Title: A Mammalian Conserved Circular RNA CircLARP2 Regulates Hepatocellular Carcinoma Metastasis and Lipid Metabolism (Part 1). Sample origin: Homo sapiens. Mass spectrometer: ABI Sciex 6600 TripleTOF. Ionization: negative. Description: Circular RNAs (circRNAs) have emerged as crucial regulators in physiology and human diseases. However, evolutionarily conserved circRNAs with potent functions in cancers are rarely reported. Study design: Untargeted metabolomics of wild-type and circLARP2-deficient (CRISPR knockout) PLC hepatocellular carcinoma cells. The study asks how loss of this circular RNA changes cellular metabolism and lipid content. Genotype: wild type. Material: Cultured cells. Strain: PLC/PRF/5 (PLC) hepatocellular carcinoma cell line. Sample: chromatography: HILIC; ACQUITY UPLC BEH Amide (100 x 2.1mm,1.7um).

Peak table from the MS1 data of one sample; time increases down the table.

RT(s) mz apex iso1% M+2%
462 661.072 4.2e3 - -
462 526.105 4.0e3 - -
462 199.002 3.9e3 - -
462 302.051 3.7e3 - -
462 110.984 3.6e3 - -
462 574.093 1.5e3 - -
462 408.122 1.2e3 - -
462 443.140 1.1e3 - -
463 564.216 3.4e3 - -
463 296.039 3.4e3 - -
463 536.068 3.3e3 - -
463 652.081 3.2e3 39 -
463 76.970 2.7e3 - -
463 157.122 2.5e3 - -
463 939.117 1.6e3 48 -
463 138.018 1.0e3 - -
463 1199.547 4.3e3 - -
463 609.086 3.8e3 - -
463 390.112 3.3e3 - -
463 481.071 3.0e3 - -
463 346.124 2.0e3 - -
463 195.049 1.5e3 - -
463 248.026 1.2e3 - -
463 183.041 1.1e3 - -
464 623.086 2.4e3 - -
464 204.034 2.3e3 - -
464 248.021 1.6e3 - -
464 550.199 1.3e3 - -
465 629.134 7.3e3 - -
465 247.038 2.7e3 - -
465 322.043 2.5e3 - -
465 659.250 1.2e3 - -
465 515.078 1.2e3 - -
466 470.045 8.6e3 - -
466 272.001 5.7e3 - -
466 562.047 5.0e3 - -
466 580.059 4.2e3 - -
466 493.024 1.8e3 - -
466 593.136 1.4e3 - -
466 358.125 1.3e3 - -
